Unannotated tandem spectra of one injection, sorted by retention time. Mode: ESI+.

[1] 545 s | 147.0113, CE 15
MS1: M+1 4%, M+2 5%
83.044 ... 966; 110.362 ... 999; 113.335 ... 657

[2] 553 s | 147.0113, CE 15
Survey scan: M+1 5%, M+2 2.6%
55.897 ... 299; 59.321 ... 222; 62.133 ... 222; 64.586 ... 264; 68.716 ... 194; 77.679 ... 208; 77.691 ... 278; 78.940 ... 388; 79.837 ... 242; 81.386 ... 257; 83.625 ... 999; 84.712 ... 256; 118.672 ... 319; 125.746 ... 208; 131.203 ... 319; 132.718 ... 264; 140.980 ... 264

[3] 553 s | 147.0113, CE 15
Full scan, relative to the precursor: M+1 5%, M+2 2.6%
114.362 ... 999; 133.300 ... 896

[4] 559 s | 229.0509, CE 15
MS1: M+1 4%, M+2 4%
51.071 ... 999; 57.930 ... 440; 59.026 ... 303; 93.020 ... 278; 106.049 ... 481; 121.001 ... 351; 126.053 ... 311; 132.129 ... 444; 134.111 ... 537; 137.107 ... 331; 137.924 ... 296; 138.994 ... 814; 146.915 ... 314; 213.856 ... 296

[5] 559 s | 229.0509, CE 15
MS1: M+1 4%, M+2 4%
74.124 ... 735; 82.180 ... 441; 134.059 ... 411; 177.673 ... 500; 192.982 ... 911; 208.341 ... 999

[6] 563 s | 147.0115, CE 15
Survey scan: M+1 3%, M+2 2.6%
74.067 ... 999; 75.947 ... 339; 100.854 ... 264; 101.952 ... 483; 121.973 ... 452

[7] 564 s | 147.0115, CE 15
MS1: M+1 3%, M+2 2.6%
77.285 ... 500; 129.999 ... 999

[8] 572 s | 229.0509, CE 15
95.026 ... 932; 105.045 ... 500; 161.937 ... 633; 164.055 ... 899; 174.940 ... 999; 216.067 ... 533; 217.027 ... 899; 227.128 ... 533

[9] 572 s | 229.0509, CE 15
150.542 ... 941; 151.433 ... 486; 160.516 ... 405; 226.439 ... 999

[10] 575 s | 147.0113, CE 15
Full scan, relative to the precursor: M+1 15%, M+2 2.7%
58.947 ... 734; 61.981 ... 678; 76.012 ... 748; 110.843 ... 535; 128.846 ... 999

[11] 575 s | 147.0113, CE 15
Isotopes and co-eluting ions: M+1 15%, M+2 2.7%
87.209 ... 999

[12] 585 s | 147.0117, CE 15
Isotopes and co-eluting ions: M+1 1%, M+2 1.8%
66.058 ... 384; 77.889 ... 654; 84.111 ... 999; 108.014 ... 512; 132.103 ... 512; 139.064 ... 610

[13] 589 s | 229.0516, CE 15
58.061 ... 711; 78.925 ... 999; 91.055 ... 437; 97.044 ... 531; 102.009 ... 937; 106.121 ... 687; 141.180 ... 583; 145.168 ... 593; 149.123 ... 531; 163.207 ... 437; 168.962 ... 654; 184.129 ... 749; 196.021 ... 999; 221.023 ... 687

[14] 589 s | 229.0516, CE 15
97.800 ... 999; 104.201 ... 621; 129.897 ... 459; 152.775 ... 405; 170.808 ... 540; 190.169 ... 621; 204.511 ... 810

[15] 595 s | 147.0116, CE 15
55.893 ... 520; 76.044 ... 440; 97.013 ... 967; 108.932 ... 999; 115.852 ... 447; 121.030 ... 526

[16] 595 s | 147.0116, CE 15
127.365 ... 437; 145.160 ... 999

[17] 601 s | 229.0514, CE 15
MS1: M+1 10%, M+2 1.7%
138.866 ... 375; 140.071 ... 599; 166.946 ... 749; 169.994 ... 350; 185.172 ... 575; 193.941 ... 400; 212.248 ... 999

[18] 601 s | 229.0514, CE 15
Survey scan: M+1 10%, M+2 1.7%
92.922 ... 969; 185.861 ... 636; 194.116 ... 999; 195.162 ... 878; 224.002 ... 666

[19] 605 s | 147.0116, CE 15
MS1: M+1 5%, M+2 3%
51.038 ... 616; 104.084 ... 999; 111.947 ... 371; 122.032 ... 558; 133.081 ... 341; 143.944 ... 418

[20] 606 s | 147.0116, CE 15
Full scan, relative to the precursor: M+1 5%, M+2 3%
61.606 ... 595; 114.156 ... 632; 114.304 ... 999; 136.990 ... 743

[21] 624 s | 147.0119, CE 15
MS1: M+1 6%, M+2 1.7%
52.484 ... 246; 52.725 ... 262; 57.322 ... 410; 63.699 ... 393; 65.753 ... 770; 79.994 ... 602; 90.446 ... 573; 105.366 ... 656; 107.177 ... 295; 109.505 ... 246; 112.994 ... 246; 132.230 ... 262; 133.650 ... 311; 133.729 ... 999

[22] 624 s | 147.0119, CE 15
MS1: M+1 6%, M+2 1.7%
52.357 ... 999; 78.254 ... 999

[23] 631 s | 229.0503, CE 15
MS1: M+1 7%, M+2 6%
69.912 ... 540; 71.075 ... 364; 73.887 ... 999; 78.018 ... 270; 85.956 ... 195; 103.854 ... 243; 120.834 ... 203; 122.012 ... 310; 127.992 ... 266; 142.897 ... 338; 153.200 ... 240; 155.058 ... 203; 195.155 ... 243; 222.901 ... 378; 226.204 ... 297

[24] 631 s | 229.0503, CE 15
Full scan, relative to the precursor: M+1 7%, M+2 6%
107.053 ... 918; 148.007 ... 999; 155.074 ... 606; 175.205 ... 606; 182.122 ... 678; 205.084 ... 535; 217.076 ... 785

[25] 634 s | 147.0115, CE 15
52.376 ... 406; 59.059 ... 741; 60.685 ... 999; 63.610 ... 549; 65.406 ... 501; 67.658 ... 430; 70.027 ... 664; 70.393 ... 430; 70.401 ... 454; 75.249 ... 454; 77.256 ... 454; 81.693 ... 549; 95.795 ... 525; 118.166 ... 884; 125.042 ... 359; 127.343 ... 501; 129.468 ... 621; 137.687 ... 430; 142.291 ... 574

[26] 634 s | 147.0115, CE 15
86.562 ... 999; 105.034 ... 500; 116.162 ... 368; 133.055 ... 710; 144.619 ... 526

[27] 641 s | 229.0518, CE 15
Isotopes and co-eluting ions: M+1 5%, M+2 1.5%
55.977 ... 469; 76.080 ... 999; 94.086 ... 405; 110.935 ... 212; 147.966 ... 303; 149.139 ... 227; 192.981 ... 348; 203.228 ... 301; 212.128 ... 257; 214.812 ... 318; 217.269 ... 269

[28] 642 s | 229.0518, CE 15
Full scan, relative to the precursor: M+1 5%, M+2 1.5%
125.536 ... 450; 131.380 ... 599; 134.140 ... 350; 144.252 ... 500; 154.916 ... 350; 183.679 ... 375; 189.290 ... 999; 194.490 ... 850; 227.178 ... 375

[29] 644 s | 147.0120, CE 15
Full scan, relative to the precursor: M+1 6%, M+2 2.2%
60.916 ... 413; 85.006 ... 413; 109.969 ... 999; 122.152 ... 413; 129.058 ... 478; 139.072 ... 433

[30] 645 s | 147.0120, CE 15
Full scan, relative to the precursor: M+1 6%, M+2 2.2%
53.290 ... 999

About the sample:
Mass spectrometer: Waters SYNAPT G2-S
